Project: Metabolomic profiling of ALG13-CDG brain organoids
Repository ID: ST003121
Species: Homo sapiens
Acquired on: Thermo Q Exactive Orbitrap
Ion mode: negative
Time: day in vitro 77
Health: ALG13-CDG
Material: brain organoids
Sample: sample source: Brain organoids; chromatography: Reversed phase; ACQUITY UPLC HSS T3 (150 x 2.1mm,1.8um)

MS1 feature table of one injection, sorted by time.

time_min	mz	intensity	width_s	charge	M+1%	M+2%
1.74	99.926	8.0e5	14	-	-	-
1.75	296.135	5.4e6	7	1	12	-
1.75	130.944	3.6e6	9	-	-	-
1.75	735.270	1.1e6	13	1	30	-
1.75	513.147	1.1e6	15	1	18	14
1.76	132.924	1.2e6	9	-	-	-
1.76	116.921	1.1e6	7	1	8	-
1.77	497.172	5.0e6	16	1	16	11
1.77	337.016	2.7e6	11	-	-	-
1.77	122.025	1.5e6	10	-	-	-
1.77	171.078	7.4e5	30	-	-	-
1.78	319.094	3.9e6	11	1	12	4
1.78	335.068	1.5e6	14	-	-	-
1.79	236.972	2.4e6	5	-	-	-
1.80	121.030	2.5e6	104	-	-	-
1.80	158.939	2.0e6	41	-	-	-
1.81	354.029	7.2e5	11	1	12	-
1.82	141.017	1.0e7	6	-	-	-
1.82	376.152	1.2e6	9	-	-	-
1.82	413.053	8.3e5	13	-	-	-
1.84	140.012	6.8e6	4	-	-	-
1.86	198.075	2.6e6	15	-	-	-
1.87	378.110	2.2e6	13	1	11	5
1.87	350.089	9.2e5	12	-	-	-
1.88	140.012	1.2e7	2	-	-	-
1.88	234.976	1.2e7	8	-	-	-
1.88	141.017	1.1e7	4	-	-	-
1.88	119.035	3.7e6	3	-	-	-
1.89	156.991	1.6e6	43	-	-	-
1.90	293.031	2.6e6	15	-	-	-
1.95	292.033	1.2e6	15	1	7	-
1.97	141.017	1.0e7	4	-	-	-
1.97	116.929	7.3e6	5	-	-	-
1.98	148.044	8.1e6	4	1	7	-
1.99	317.976	1.2e6	41	-	-	-
2.00	141.017	1.2e7	11	-	-	-
2.00	249.978	3.4e6	62	-	-	-
2.00	78.959	1.8e6	8	-	-	-
2.00	232.975	1.7e6	56	1	6	-
2.00	291.988	1.5e6	57	1	8	-
2.00	221.958	1.1e6	45	-	-	-
2.04	78.959	1.9e6	3	-	-	-
2.05	316.978	7.2e5	41	-	-	-
2.07	148.044	1.5e7	6	-	-	-
2.07	196.073	1.3e7	15	1	9	-
2.07	78.959	2.0e6	2	-	-	-
2.08	119.035	4.5e6	7	-	-	-
2.09	324.005	6.1e5	22	-	-	-
2.10	116.929	8.0e6	8	-	-	-
2.12	141.017	9.1e6	4	-	-	-
2.12	303.012	7.2e5	24	-	-	-
2.14	116.929	7.8e6	4	-	-	-
2.16	148.044	1.7e7	4	1	7	5
2.17	141.017	9.7e6	9	-	-	-
2.17	116.929	9.0e6	3	-	-	-
2.17	119.035	3.6e6	5	-	-	-
2.17	156.013	2.6e6	90	-	-	-
2.17	222.015	2.1e6	35	-	-	-
2.17	256.950	8.7e5	35	-	-	-
2.17	289.063	5.8e5	19	1	8	-
2.18	281.031	3.8e6	55	-	-	-
2.18	230.047	1.4e6	21	1	8	-
2.18	236.977	1.3e6	59	1	19	8
2.18	325.003	1.2e6	20	-	-	-
2.18	316.971	1.1e6	35	-	-	-
2.18	207.968	1.1e6	54	1	5	-
2.18	255.953	1.1e6	35	-	-	-
2.18	237.989	6.7e5	54	-	-	-
2.18	177.968	6.6e5	45	-	-	-
2.23	116.929	7.7e6	3	-	-	-
2.29	116.929	8.0e6	8	-	-	-
2.29	115.921	2.2e6	62	-	-	-
2.29	331.109	1.2e6	12	1	11	5
2.33	168.043	7.7e6	8	-	-	-
2.34	141.017	8.9e6	22	-	-	-
2.39	119.035	3.7e6	5	-	-	-
2.45	425.146	7.8e5	28	-	-	-
2.46	168.043	1.0e7	12	1	5	-
2.46	116.929	8.9e6	13	-	-	-
2.47	130.087	7.1e6	3	-	-	-
2.47	262.069	1.0e6	31	1	12	-
2.47	357.026	7.7e5	23	1	15	18
2.47	419.039	5.6e5	23	1	10	-
2.48	119.035	3.8e6	4	-	-	-
2.56	119.035	3.2e6	4	-	-	-
2.66	323.077	4.4e6	54	-	-	-
2.67	464.097	6.0e5	43	1	12	-
2.70	78.959	2.3e6	57	-	-	-
2.75	321.085	1.3e6	30	-	-	-
2.76	237.091	2.6e6	3	-	-	-
2.77	119.035	3.5e6	5	-	-	-
2.77	504.152	8.6e5	30	1	18	-
2.79	237.091	2.3e6	4	-	-	-
2.79	293.088	9.3e5	33	-	-	-
2.79	343.067	5.6e5	31	1	16	-
2.81	119.035	4.7e6	18	-	-	-
2.82	116.929	9.6e6	7	-	-	-
2.82	363.132	3.7e6	34	1	15	-
2.82	359.124	7.1e5	29	1	29	-
2.82	131.085	6.7e5	29	-	-	-
2.82	212.090	3.6e6	36	-	-	-
2.82	226.075	1.5e6	28	1	8	-
2.82	283.164	1.4e6	20	1	13	-
2.82	150.056	9.3e5	30	-	-	-
2.82	351.096	7.0e5	30	1	18	-
2.82	333.143	6.9e5	22	-	-	-
2.83	313.153	8.0e6	34	1	12	-
2.83	378.120	1.4e6	28	-	-	-
2.83	311.161	7.3e5	17	-	-	-
2.83	449.194	6.0e5	22	1	23	-
2.84	308.044	6.5e5	37	-	-	-
2.84	377.122	5.8e5	23	-	-	-
2.89	131.091	1.0e7	7	-	-	-
2.96	130.090	9.6e5	9	-	-	-
2.98	306.049	1.7e6	37	-	-	-
2.98	138.056	6.5e5	36	-	-	-
2.99	307.047	3.2e6	37	-	-	-
2.99	228.064	1.8e6	82	1	8	-
2.99	151.026	1.1e6	28	-	-	-
3.01	131.091	9.1e6	6	-	-	-
3.02	180.042	1.7e6	26	-	-	-
3.03	166.051	5.8e6	28	-	-	-
3.09	140.012	1.5e7	4	-	-	-
3.10	212.068	1.3e6	22	-	-	-
3.12	119.035	3.2e6	6	-	-	-
3.13	140.012	1.4e7	2	-	-	-
3.14	141.017	8.8e6	5	-	-	-
3.21	122.025	1.7e6	142	-	-	-
3.27	140.012	1.0e7	5	-	-	-
3.28	141.017	9.3e6	3	-	-	-
3.30	116.929	6.0e6	14	-	-	-
3.30	156.013	2.2e6	7	-	-	-
3.31	141.017	9.9e6	4	-	-	-
3.36	141.017	1.0e7	10	-	-	-
3.36	140.012	9.8e6	10	1	1	-
3.36	116.929	5.6e6	5	-	-	-
3.36	156.013	2.1e6	5	-	-	-
3.36	155.002	2.0e6	44	-	-	-
3.37	78.959	8.7e5	2	-	-	-
3.49	140.012	9.1e6	2	-	-	-
3.53	119.035	3.8e6	24	-	-	-
3.58	236.971	6.6e6	195	-	-	-
3.58	116.929	6.1e6	12	-	-	-
3.58	156.013	2.4e6	33	-	-	-
3.60	141.017	9.7e6	4	-	-	-
3.69	140.012	7.4e6	11	-	-	-
3.69	116.929	5.8e6	5	-	-	-
3.69	115.921	2.0e6	28	-	-	-
3.73	119.035	4.1e6	31	-	-	-
3.78	140.012	6.2e6	6	-	-	-
3.80	141.017	9.6e6	4	-	-	-
3.93	115.921	1.9e6	2	-	-	-
3.95	141.017	9.6e6	6	-	-	-
3.96	153.033	6.0e5	8	-	-	-
3.99	140.012	5.2e6	7	-	-	-
3.99	115.921	2.1e6	4	-	-	-
4.00	116.929	6.0e6	4	-	-	-
4.01	156.013	2.4e6	8	-	-	-
4.03	141.017	9.3e6	3	-	-	-
4.04	116.929	6.1e6	4	-	-	-
4.05	115.921	2.1e6	7	-	-	-
4.09	140.012	4.6e6	2	1	2	-
4.10	156.013	2.3e6	4	-	-	-
4.15	116.929	5.4e6	4	-	-	-
4.16	140.012	4.2e6	17	-	-	-
4.20	213.054	1.3e6	33	1	7	-
4.20	153.033	9.8e5	25	-	-	-
4.26	116.929	5.7e6	8	-	-	-
4.27	141.017	1.2e7	3	-	-	-
4.28	116.929	5.5e6	2	-	-	-
4.30	115.921	2.3e6	9	-	-	-
4.35	141.017	1.1e7	6	-	-	-
4.43	141.017	1.1e7	3	-	-	-
4.48	116.929	6.0e6	10	-	-	-
4.52	116.929	5.8e6	7	-	-	-
4.53	141.017	1.1e7	4	-	-	-
4.53	140.012	3.3e6	29	-	-	-
4.53	115.921	2.3e6	21	-	-	-
4.54	155.002	2.4e6	95	-	-	-
4.55	119.035	3.9e6	7	-	-	-
4.63	119.035	3.7e6	8	-	-	-
4.70	153.033	6.4e5	22	-	-	-
4.71	116.929	6.1e6	7	-	-	-
4.71	156.013	2.6e6	48	-	-	-
4.74	116.929	5.7e6	10	-	-	-
4.75	212.075	1.5e7	225	-	-	-
4.75	194.049	5.4e6	7	1	6	1
4.76	141.017	1.1e7	2	-	-	-
4.76	115.921	2.1e6	14	-	-	-
4.80	141.017	1.2e7	5	-	-	-
4.84	141.017	1.1e7	5	-	-	-
4.90	116.929	5.1e6	2	-	-	-
4.90	137.036	6.1e5	11	1	7	-
4.91	119.035	3.8e6	6	-	-	-
4.92	253.086	6.5e5	9	1	11	-
5.03	119.035	4.5e6	11	-	-	-
5.06	116.929	5.5e6	5	-	-	-
5.08	141.017	1.2e7	3	-	-	-
5.08	156.013	2.1e6	38	-	-	-
5.15	141.017	1.2e7	9	-	-	-
5.15	236.971	6.9e6	32	-	-	-
5.15	140.012	2.8e6	73	-	-	-
5.17	303.961	5.9e5	47	-	-	-
5.20	116.929	5.9e6	4	-	-	-
5.20	119.035	4.6e6	8	-	-	-
5.20	115.921	2.3e6	13	-	-	-
5.25	164.072	8.6e6	4	-	-	-
5.29	119.035	4.3e6	4	-	-	-
5.35	141.017	1.2e7	13	-	-	-
5.36	116.929	6.4e6	13	-	-	-
5.40	119.035	4.4e6	9	-	-	-
5.48	147.045	8.3e5	11	-	-	-
5.49	115.921	2.2e6	22	-	-	-
5.50	119.035	4.5e6	19	-	-	-
5.54	147.045	8.8e5	4	-	-	-
5.59	116.929	8.6e6	18	-	-	-
5.66	141.017	1.1e7	13	-	-	-
5.67	236.971	5.1e6	3	-	-	-
5.68	212.075	1.1e7	128	-	-	-
5.71	340.033	1.7e6	27	-	-	-
5.71	446.089	1.1e6	15	1	19	-
5.71	351.132	9.4e5	11	1	19	-
5.71	419.066	9.4e5	12	1	19	-
5.71	342.028	6.0e5	27	-	-	-
5.72	246.075	3.0e6	24	1	11	-
5.72	147.045	1.9e6	11	1	9	-
5.72	232.059	6.1e5	25	-	-	-
5.73	260.059	1.1e6	16	1	10	-
5.75	116.929	9.0e6	10	-	-	-
5.75	147.045	1.7e6	4	-	-	-
5.75	253.987	8.4e5	29	-	-	-
5.76	341.031	2.5e6	33	-	-	-
5.79	119.035	4.5e6	9	-	-	-
5.79	156.013	1.8e6	124	-	-	-
5.89	236.971	6.7e6	13	-	-	-
5.91	116.929	7.9e6	4	-	-	-
5.93	115.921	2.2e6	17	-	-	-
5.95	146.046	1.5e6	4	-	-	-
5.96	119.035	4.4e6	7	-	-	-
5.96	217.003	1.7e6	197	-	-	-
6.00	160.062	1.9e6	15	1	7	-
6.00	318.974	7.7e5	34	-	-	-
6.01	317.976	2.5e6	31	1	8	-
6.01	271.940	1.7e6	28	-	-	-
6.01	302.963	6.9e5	31	-	-	-
6.02	316.978	2.0e6	34	-	-	-
6.04	141.017	1.4e7	34	-	-	-
6.04	155.002	3.4e6	63	1	2	-
6.04	115.921	2.4e6	22	-	-	-
6.04	208.950	2.1e6	40	1	5	-
6.04	221.958	2.0e6	33	1	7	-
6.04	177.968	1.3e6	31	-	-	-
6.04	174.955	6.6e5	39	-	-	-
6.05	127.001	2.1e6	119	-	-	-
6.05	220.960	1.3e6	39	-	-	-
6.05	213.908	1.2e6	30	-	-	-
6.05	303.961	9.5e5	28	1	7	-
6.05	178.973	5.9e5	36	-	-	-
6.08	119.035	4.3e6	7	-	-	-
6.09	116.929	1.0e7	15	-	-	-
6.09	146.046	8.0e6	5	-	-	-
6.12	223.020	6.4e5	38	-	-	-
6.13	212.911	5.8e5	33	-	-	-
6.21	119.035	5.7e6	5	-	-	-
6.23	116.929	1.1e7	4	-	-	-
6.26	116.929	1.2e7	8	-	-	-
6.27	119.035	5.3e6	6	-	-	-
6.31	128.035	5.1e6	7	-	-	-
6.34	102.056	4.4e6	8	-	-	-
6.36	128.035	9.2e6	3	-	-	-
6.37	141.017	1.1e7	12	-	-	-
6.37	157.091	3.4e6	17	-	-	-
6.41	128.035	1.3e7	3	-	-	-
6.42	119.035	4.7e6	6	-	-	-
6.42	146.049	1.1e6	8	-	-	-
6.44	128.035	1.3e7	9	1	5	-
6.44	102.056	1.0e7	6	1	4	-
6.44	183.971	1.6e6	16	-	-	-
6.44	293.099	1.3e6	16	-	-	-
6.44	201.981	7.2e5	17	-	-	-
6.45	147.049	1.0e7	5	1	2	1
6.45	245.971	3.2e6	16	-	-	-
6.46	146.049	1.1e6	6	-	-	-
6.47	148.050	1.7e6	19	-	-	-
6.47	349.018	1.2e6	19	-	-	-
6.48	315.081	4.4e6	19	-	-	-
6.48	350.016	2.2e6	19	-	-	-
6.50	98.025	1.6e6	23	-	-	-
6.52	244.023	1.0e6	24	-	-	-
6.53	116.929	1.0e7	8	-	-	-
6.53	119.035	4.6e6	8	-	-	-
6.53	146.049	1.1e6	8	-	-	-
6.57	101.025	3.1e6	34	-	-	-
6.58	194.906	6.5e5	40	-	-	-
6.59	132.030	7.5e6	6	-	-	-
6.61	262.984	3.0e6	33	-	-	-
6.61	228.049	2.4e6	31	1	7	-
6.62	168.028	2.9e6	30	1	6	-
6.62	261.986	2.4e6	32	1	8	42
6.62	266.005	7.8e5	27	-	-	-
6.64	116.929	1.1e7	5	-	-	-
6.65	117.019	1.4e6	32	1	7	-
6.65	146.049	6.8e5	6	-	-	-
6.70	132.030	1.5e7	6	-	-	-
6.72	141.017	1.2e7	9	-	-	-
6.73	119.035	5.2e6	13	-	-	-
6.74	116.929	1.4e7	4	-	-	-
6.77	301.065	7.0e5	18	1	11	-
6.80	141.017	1.4e7	10	-	-	-
6.80	75.009	1.1e6	112	-	-	-
6.81	219.081	1.7e6	23	1	9	-
6.84	428.135	9.0e5	10	1	18	-
6.87	296.100	5.3e6	17	-	-	-
6.87	333.059	3.7e6	17	1	10	2
6.87	247.971	1.8e6	18	1	7	39
6.87	114.020	7.5e5	47	-	-	-
6.88	88.041	1.7e6	19	-	-	-
6.88	287.049	1.1e6	13	1	10	-
6.88	115.004	8.3e5	19	-	-	-
6.90	251.989	5.7e5	20	-	-	-
6.91	248.969	2.1e6	19	1	6	-
6.91	221.946	7.6e5	19	-	-	-
6.91	236.015	7.2e5	25	-	-	-
6.93	116.929	1.4e7	9	-	-	-
6.94	214.033	2.0e6	24	-	-	-
6.98	144.103	8.2e5	20	-	-	-
6.98	171.041	5.8e5	20	-	-	-
7.01	141.017	1.6e7	10	-	-	-
7.01	116.929	1.5e7	2	-	-	-
7.06	96.970	7.5e6	29	-	-	-
7.09	377.100	9.6e5	24	-	-	-
7.14	119.035	5.1e6	19	-	-	-
7.16	241.012	2.1e6	19	1	7	-
7.18	96.970	8.3e6	3	-	-	-
7.20	302.963	8.9e5	83	-	-	-
7.21	177.968	1.1e6	86	-	-	-
7.21	258.038	9.9e5	17	-	-	-
7.21	174.955	6.4e5	93	-	-	-
7.22	96.970	9.5e6	4	-	-	-
7.22	221.958	1.9e6	97	-	-	-
7.23	273.038	3.2e6	22	1	8	-
7.33	115.921	4.2e6	62	-	-	-
7.34	140.012	2.6e6	40	-	-	-
7.39	132.030	5.4e6	20	-	-	-
7.39	270.942	5.9e5	98	-	-	-
7.40	119.035	6.0e6	5	-	-	-
7.41	271.940	2.7e6	96	-	-	-
7.42	140.986	7.0e5	98	-	-	-
7.46	303.961	1.2e6	84	-	-	-
7.49	274.104	1.0e6	20	-	-	-
7.53	335.074	9.2e5	26	-	-	-
7.54	236.971	1.0e7	68	-	-	-
7.54	167.997	3.0e6	22	-	-	-
7.54	152.002	1.3e6	25	-	-	-
7.55	127.001	4.0e6	98	-	-	-
7.55	156.103	3.3e6	254	-	-	-
7.59	288.083	6.4e5	27	-	-	-
7.64	425.080	4.2e6	20	1	13	9
7.64	140.108	2.2e6	159	-	-	-
7.65	267.072	1.3e6	27	1	10	-
7.65	171.028	8.3e5	59	-	-	-
7.65	447.063	6.2e5	19	-	-	-
7.69	89.025	3.0e6	78	-	-	-
7.74	236.971	9.4e6	3	-	-	-
7.74	135.030	3.0e6	3	-	-	-
7.78	96.970	1.4e7	3	-	-	-
7.78	262.166	1.6e6	138	-	-	-
7.80	195.051	3.2e6	30	-	-	-
7.80	280.176	6.6e5	156	-	-	-
7.82	135.030	1.0e7	5	-	-	-
7.83	165.041	1.8e6	25	-	-	-
7.84	487.101	8.5e5	13	1	15	-
7.85	245.043	9.7e6	8	-	-	-
7.87	135.030	1.5e7	3	-	-	-
7.87	547.122	3.1e6	15	1	19	-
7.89	115.921	5.5e6	32	-	-	-
7.93	245.043	1.2e7	5	-	-	-
7.96	207.952	6.8e5	111	-	-	-
7.99	236.971	1.0e7	19	-	-	-
7.99	195.044	3.6e6	10	-	-	-
8.00	96.970	1.7e7	8	-	-	-
8.02	72.993	6.3e5	90	-	-	-
8.04	235.974	1.7e7	16	-	-	-
8.04	96.970	1.7e7	3	-	-	-
8.05	445.053	1.0e7	13	1	11	2
8.05	391.094	4.3e6	16	1	12	-
8.05	413.076	1.1e6	15	-	-	-
8.05	467.036	9.7e5	12	1	13	-
8.06	322.187	2.2e6	160	-	-	-
8.12	155.002	9.3e6	68	-	-	-
8.13	217.033	7.7e5	31	-	-	-
8.15	119.035	6.9e6	75	-	-	-
8.16	155.002	1.0e7	5	-	-	-
8.19	115.921	7.7e6	18	-	-	-
8.22	105.019	1.7e6	39	-	-	-
8.23	134.047	1.1e6	87	-	-	-
8.26	197.059	6.2e5	20	-	-	-
8.28	146.046	4.1e6	21	-	-	-
8.28	78.959	2.8e6	65	-	-	-
8.28	130.087	5.9e5	71	-	-	-
